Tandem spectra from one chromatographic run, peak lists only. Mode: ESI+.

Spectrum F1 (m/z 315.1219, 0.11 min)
105.035 47
149.060 100
150.064 18
210.922 5

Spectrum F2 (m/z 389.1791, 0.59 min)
127.036 3
234.989 3
253.003 2
389.178 100

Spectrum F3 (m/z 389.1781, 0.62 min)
127.038 5
209.085 6
234.988 7
387.165 8
389.177 100

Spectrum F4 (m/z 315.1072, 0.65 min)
105.034 38
149.060 100
150.063 7
151.040 27
152.048 5
153.054 8
315.106 34

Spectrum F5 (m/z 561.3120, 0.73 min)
83.087 17
85.029 4
101.097 100
102.100 7
127.041 5
145.049 10
163.061 7
263.150 20
281.159 3
283.091 5
303.141 4

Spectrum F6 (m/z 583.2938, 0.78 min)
101.096 3
301.126 25
302.130 3
303.141 100
304.145 15
305.147 2

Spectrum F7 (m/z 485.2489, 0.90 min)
144.081 2
146.060 14
159.091 4
188.070 100
189.074 14
205.097 25
206.100 4

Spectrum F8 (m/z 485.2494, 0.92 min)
144.081 3
146.060 14
159.091 4
188.071 100
189.074 14
205.098 25
206.100 4

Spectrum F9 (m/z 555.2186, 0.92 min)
146.060 11
159.093 3
188.070 100
189.074 14
205.097 27
206.100 4

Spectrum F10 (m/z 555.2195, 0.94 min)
146.060 9
159.091 3
188.070 100
189.073 13
205.097 27
206.100 3

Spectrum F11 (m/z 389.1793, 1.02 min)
145.026 5
177.005 7
387.161 12
389.178 100

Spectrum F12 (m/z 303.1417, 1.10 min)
84.082 5
97.029 4
108.080 4
125.095 4
135.118 4
143.106 6
210.114 11
212.168 6
215.138 5
266.177 9
267.186 4
284.186 18
301.125 89
303.141 100

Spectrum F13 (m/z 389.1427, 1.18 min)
125.020 4
177.009 4
185.043 16
227.087 7
237.032 5
261.067 4
279.074 12
297.087 11
327.135 10
329.119 4
371.162 8
387.162 8
389.144 100

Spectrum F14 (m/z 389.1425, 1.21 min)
111.068 3
116.987 4
185.041 13
207.064 5
245.100 4
279.075 11
327.145 6
329.119 5
371.165 13
387.167 4
389.142 100

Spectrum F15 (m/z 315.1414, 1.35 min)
105.035 29
149.059 100
150.064 11
315.142 42

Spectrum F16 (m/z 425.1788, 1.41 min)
147.040 5
161.095 7
163.040 5
189.094 9
203.108 8
205.126 7
211.110 5
237.033 5
247.134 6
425.179 100

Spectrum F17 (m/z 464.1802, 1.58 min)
159.118 3
187.112 5
193.087 3
201.127 3
203.106 4
217.122 3
229.123 3
247.133 8
265.142 17
287.125 12
305.136 100
306.141 9
321.100 4
339.112 10

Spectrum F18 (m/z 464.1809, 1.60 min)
135.081 3
185.042 3
187.112 3
203.107 4
229.122 2
247.132 8
265.143 19
266.145 3
287.126 10
305.136 100
306.139 10
321.099 5
339.111 10
357.122 2

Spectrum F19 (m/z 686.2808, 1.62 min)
127.038 27
145.047 39
247.134 23
265.146 49
293.123 63
302.129 30
339.110 33
374.148 63
465.140 25
483.151 60
585.238 67
603.249 100
604.255 21
622.031 43

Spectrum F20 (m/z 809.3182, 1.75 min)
305.137 22
306.138 3
365.120 3
467.190 100
468.194 26
469.196 7

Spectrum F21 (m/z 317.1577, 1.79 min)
105.033 28
149.060 100
150.062 11
284.184 7
315.142 10
317.159 79

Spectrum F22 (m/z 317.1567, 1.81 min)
105.034 30
106.035 5
149.059 89
150.061 13
237.030 5
284.184 7
315.142 15
317.158 100

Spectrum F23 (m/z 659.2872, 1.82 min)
315.141 15
316.143 3
317.157 100
318.160 19
365.122 14
366.124 2

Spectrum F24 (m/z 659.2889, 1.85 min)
315.142 14
316.144 3
317.157 100
318.160 13
361.185 2
365.120 16
366.126 3

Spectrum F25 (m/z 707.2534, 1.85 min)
317.155 12
365.122 100
366.129 19
387.176 4
411.131 6

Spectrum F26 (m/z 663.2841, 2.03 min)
181.084 28
182.087 3
185.042 13
343.136 100
344.140 17
345.142 2
622.028 19
623.035 2

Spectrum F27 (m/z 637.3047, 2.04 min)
181.082 7
185.042 3
315.143 8
317.157 100
318.162 16
319.153 3
343.136 21
344.142 5

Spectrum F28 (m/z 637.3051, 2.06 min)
181.083 9
185.044 6
315.142 3
317.156 100
318.162 13
337.108 2
343.136 27
344.138 5

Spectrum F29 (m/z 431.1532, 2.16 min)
140.065 5
287.108 7
347.093 14
369.156 26
370.160 7
371.132 12
429.202 9
431.153 100

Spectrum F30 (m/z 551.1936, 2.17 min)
207.060 3
327.140 6
337.102 3
389.142 100
390.146 14
551.197 29

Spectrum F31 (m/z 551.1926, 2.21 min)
327.140 8
389.142 100
390.147 19
391.145 5
551.191 29

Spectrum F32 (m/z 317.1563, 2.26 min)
105.034 37
149.059 100
150.060 13
210.112 5
284.188 7
317.156 8

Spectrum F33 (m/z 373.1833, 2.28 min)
193.117 8
195.135 21
201.037 22
203.050 26
211.093 17
215.137 9
353.161 7
371.172 33
373.181 100

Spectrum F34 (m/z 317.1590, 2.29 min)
105.034 39
106.039 5
149.060 100
150.061 13
284.188 4
317.158 14

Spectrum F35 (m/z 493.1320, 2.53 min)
133.064 8
140.066 15
185.022 3
331.104 5
332.120 3
347.105 4
493.132 100

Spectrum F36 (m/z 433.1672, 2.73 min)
127.040 5
185.041 6
269.102 4
271.117 5
289.123 7
371.166 15
373.141 5
415.159 6
431.161 5
433.166 100

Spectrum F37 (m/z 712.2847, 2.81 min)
181.086 10
195.102 18
225.112 100
226.115 13
389.138 4

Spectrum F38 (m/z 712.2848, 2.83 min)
181.085 7
195.102 17
196.107 2
225.112 100
226.114 13
389.141 7

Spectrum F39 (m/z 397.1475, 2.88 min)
163.077 7
185.039 8
234.088 33
235.093 21
397.147 100

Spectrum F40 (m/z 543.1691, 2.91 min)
127.040 2
140.071 2
145.047 1
185.040 3
219.063 3
220.068 1
337.109 1
381.113 53
382.121 6
383.092 2
383.119 2
415.087 1
423.131 3
543.169 100

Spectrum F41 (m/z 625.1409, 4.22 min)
317.066 7
377.086 8
475.994 2
477.990 4
540.005 11
558.016 4
622.029 100
623.031 20

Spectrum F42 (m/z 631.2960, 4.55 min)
127.039 6
185.042 5
327.084 34
328.088 6
329.087 6
345.095 9
523.287 7
525.268 5
543.274 4
567.276 4
585.287 40
586.291 11
628.268 10
629.278 100

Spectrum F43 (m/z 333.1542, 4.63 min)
175.039 19
188.010 4
203.033 20
215.033 5
217.013 2
218.021 17
230.021 3
231.029 100
232.032 8
233.044 35
234.048 3

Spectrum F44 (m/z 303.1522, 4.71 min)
186.084 2
191.078 4
194.115 3
200.082 3
207.069 3
218.101 2
240.110 3
250.104 7
256.102 13
265.108 22
285.140 2
288.149 12
294.148 36
303.152 100

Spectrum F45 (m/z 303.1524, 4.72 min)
191.075 5
197.076 3
198.084 3
206.079 3
219.103 3
228.100 2
250.104 6
256.102 13
265.108 24
285.145 3
288.146 14
289.153 6
294.146 36
303.152 100

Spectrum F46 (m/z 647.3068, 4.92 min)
127.040 25
317.065 14
323.200 11
332.049 10
337.106 26
347.077 100
348.081 28
365.213 17
383.222 29
407.223 23
425.234 20
443.242 12
485.251 98
486.253 25

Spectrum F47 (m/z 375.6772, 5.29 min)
119.087 5
212.099 6
232.077 5
305.132 11
346.687 5
352.677 9
360.672 12
361.180 5
361.679 13
362.174 5
366.673 35
367.175 21
375.677 100

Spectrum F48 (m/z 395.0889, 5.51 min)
98.985 17
127.015 5
145.029 9
159.045 5
173.024 17
187.038 5
201.018 100
202.021 9
203.033 34
215.032 6
239.035 5
241.085 7
269.080 65
270.083 13

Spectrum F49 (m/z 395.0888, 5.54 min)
98.984 21
127.014 6
145.029 13
173.023 19
199.040 6
201.018 100
202.021 12
203.033 43
215.035 8
239.032 11
241.086 9
269.080 58
270.084 12
287.093 7

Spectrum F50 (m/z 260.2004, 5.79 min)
120.082 2
148.112 2
158.094 5
160.114 6
171.103 33
172.111 8
178.160 2
186.127 100
187.132 15
242.188 22
243.190 3

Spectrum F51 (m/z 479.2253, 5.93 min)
159.117 3
259.115 100
260.120 13
293.095 7
365.160 9
479.227 38

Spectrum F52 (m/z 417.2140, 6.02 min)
290.134 11
304.131 7
341.170 6
346.195 7
346.677 18
347.176 7
403.219 14
403.717 9
417.215 100

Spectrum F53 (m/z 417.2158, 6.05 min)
290.136 7
301.171 4
304.128 8
318.167 4
346.678 18
351.664 6
374.707 8
375.210 8
389.207 5
394.700 4
403.219 10
403.718 7
408.211 4
417.215 100

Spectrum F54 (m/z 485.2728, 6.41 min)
93.069 5
107.090 7
127.040 18
135.046 4
135.116 100
136.121 14
153.056 5
175.112 13
179.075 4
185.096 7
203.106 68
204.110 8
221.119 40
222.125 4

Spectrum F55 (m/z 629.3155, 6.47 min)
93.069 6
109.029 7
119.087 5
127.038 26
135.116 100
136.122 19
153.056 9
175.114 16
179.068 7
187.058 11
203.106 95
204.109 13
221.118 95
222.118 13

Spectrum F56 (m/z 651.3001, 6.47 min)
269.137 4
287.147 5
337.105 38
338.109 9
349.274 13
354.132 4
355.191 3
369.187 5
431.190 100
432.191 21
523.218 3
651.300 44

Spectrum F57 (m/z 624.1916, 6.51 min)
238.995 5
254.019 24
255.023 4
272.029 4
323.089 3
477.990 3
540.006 9
558.017 3
622.029 100

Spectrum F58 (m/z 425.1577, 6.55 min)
110.069 32
111.075 4
238.947 4
238.995 100
240.002 44
241.005 6
257.005 40
258.010 9
349.172 9
356.087 44
357.094 46
358.100 10
425.161 14

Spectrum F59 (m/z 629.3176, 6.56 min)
127.040 44
135.117 88
136.121 14
147.120 9
151.042 8
153.054 17
165.054 14
175.111 31
203.105 96
204.110 10
221.117 100
222.120 13
337.103 68
338.109 16

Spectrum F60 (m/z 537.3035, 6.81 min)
537.243 4
537.304 100

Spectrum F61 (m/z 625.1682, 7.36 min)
393.971 3
455.986 2
475.995 3
477.989 4
540.006 11
558.017 4
622.029 100
623.033 20

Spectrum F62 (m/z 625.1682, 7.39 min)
393.972 2
475.994 2
477.990 4
540.006 11
558.018 4
622.029 100
623.032 19

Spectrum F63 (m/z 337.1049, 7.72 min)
81.067 5
95.086 16
109.101 3
131.048 3
137.131 15
147.045 18
157.032 5
175.038 11
185.024 5
201.018 6
203.033 100
204.034 5
243.067 8
337.104 9

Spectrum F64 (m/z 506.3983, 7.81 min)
354.245 4
355.249 1
368.260 6
369.257 2
394.275 2
420.292 1
420.366 3
421.366 2
422.307 17
423.312 4
437.333 2
504.381 6
506.400 100

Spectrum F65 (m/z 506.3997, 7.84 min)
314.221 2
336.270 2
354.244 7
368.256 10
369.263 5
420.360 6
422.307 11
504.377 4
506.399 100

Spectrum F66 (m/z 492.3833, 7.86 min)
238.995 14
239.999 3
254.017 16
257.006 8
339.083 5
340.225 12
354.246 6
356.089 4
357.094 12
378.315 3
380.248 3
408.288 17
490.373 11
492.385 100

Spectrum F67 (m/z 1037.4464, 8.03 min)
203.033 2
224.008 5
225.016 11
243.026 2
332.026 19
333.028 2
341.031 6
361.141 100
362.144 23
363.148 3
379.151 19
380.155 4
424.035 3

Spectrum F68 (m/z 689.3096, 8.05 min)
215.031 9
224.007 14
225.015 17
242.018 4
243.027 4
322.043 9
327.033 6
351.157 100
352.161 27
361.141 53
362.144 14
369.167 29
370.171 7
379.154 8

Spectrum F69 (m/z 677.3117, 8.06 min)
193.049 10
215.031 8
317.050 5
329.175 3
351.157 100
352.160 19
369.167 27
370.171 5

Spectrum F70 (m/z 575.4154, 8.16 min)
337.212 6
575.413 100

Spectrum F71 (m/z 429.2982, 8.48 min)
255.132 15
273.146 5
427.279 14
427.319 8
429.298 100

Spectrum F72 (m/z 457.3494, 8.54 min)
267.193 11
268.195 2
457.350 100

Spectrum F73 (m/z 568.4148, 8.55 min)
301.161 4
319.176 4
350.283 6
377.161 5
416.265 5
430.275 7
431.282 5
484.323 3
566.395 3
568.417 100

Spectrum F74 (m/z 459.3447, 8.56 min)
267.192 13
268.194 3
457.350 100
459.347 17

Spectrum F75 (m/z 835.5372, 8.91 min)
95.085 2
109.103 2
239.243 4
263.239 4
283.017 3
313.274 5
337.270 2
575.505 100
576.508 45
577.515 24
578.526 5
833.556 5

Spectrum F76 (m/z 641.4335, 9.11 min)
641.433 100

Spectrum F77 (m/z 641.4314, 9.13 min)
303.140 4
641.434 100

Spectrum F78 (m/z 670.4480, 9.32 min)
573.493 6
575.503 6
578.305 4
667.408 7
668.416 4
670.456 100

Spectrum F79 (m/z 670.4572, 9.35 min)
263.237 3
576.514 3
667.401 3
668.406 4
670.457 100

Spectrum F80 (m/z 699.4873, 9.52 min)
81.071 7
95.087 7
109.102 9
183.035 7
261.219 9
263.236 8
313.272 9
573.375 6
573.488 100
574.491 37
575.500 40
576.513 18
577.520 14
601.516 6

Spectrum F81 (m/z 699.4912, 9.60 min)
183.044 4
239.236 4
313.276 6
355.301 9
384.327 100
385.328 25
386.332 4
401.353 47
402.357 8
573.491 34
574.493 16
575.503 9
665.595 28
666.605 16

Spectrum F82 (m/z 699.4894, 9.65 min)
183.041 19
239.235 15
261.224 12
313.275 10
384.326 30
385.326 9
401.348 13
573.487 100
574.490 42
575.505 42
576.507 14
577.520 12
599.508 8
665.594 9

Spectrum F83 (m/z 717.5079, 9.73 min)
117.092 10
148.997 29
175.132 10
239.237 10
263.239 11
313.277 18
447.292 11
563.380 8
573.486 25
574.498 11
575.503 100
576.507 37
577.515 10
595.471 25

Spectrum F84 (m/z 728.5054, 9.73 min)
95.088 6
109.101 8
148.996 7
183.039 8
263.238 9
265.253 7
337.270 9
599.503 62
600.504 26
601.521 28
602.522 13
603.538 21
604.537 9
728.499 100

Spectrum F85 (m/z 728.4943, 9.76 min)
148.998 5
183.040 5
263.240 8
337.106 26
337.276 10
338.107 5
599.504 54
600.504 21
601.518 23
602.533 8
603.538 28
604.537 9
725.505 6
728.497 100

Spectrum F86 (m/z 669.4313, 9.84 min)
87.042 4
287.054 5
573.489 8
575.499 9
576.508 4
647.428 5
667.401 17
669.429 100

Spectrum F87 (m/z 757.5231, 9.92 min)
184.073 100
185.075 6
337.142 3
573.489 10
574.490 6
575.498 7
577.506 4
629.551 2
631.581 3
632.574 3
662.626 3
737.509 3
755.456 12
757.518 96

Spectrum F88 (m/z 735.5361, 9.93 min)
99.083 31
117.090 28
137.106 29
175.133 28
277.180 60
306.280 27
589.447 100
590.454 30
591.443 24

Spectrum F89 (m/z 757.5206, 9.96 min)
184.037 3
184.073 66
185.080 5
573.485 8
574.493 4
575.501 5
576.514 3
629.439 3
629.550 2
631.571 3
679.462 3
755.455 12
757.517 100

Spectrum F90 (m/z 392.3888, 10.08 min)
112.075 7
123.115 6
135.119 12
168.138 8
306.317 6
308.298 33
309.296 17
324.315 7
334.343 6
336.322 24
337.335 9
360.349 7
374.376 6
392.389 100

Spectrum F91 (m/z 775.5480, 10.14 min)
117.088 7
184.072 6
195.003 100
331.204 9
335.259 6
389.252 9
447.293 12
505.330 9
506.336 6
563.385 10
579.537 12
621.416 8
772.519 10
773.526 23

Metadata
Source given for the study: food metagenome
Instrument: maXis
Preparation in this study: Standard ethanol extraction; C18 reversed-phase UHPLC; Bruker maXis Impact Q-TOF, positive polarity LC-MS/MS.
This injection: material: lemon peel; extract: ethanol; method: C18 RP-UHPLC, positive mode LC-MS/MS, Bruker maXis Impact
Dataset: GFOP - Food - Plate2 fruit vegetable
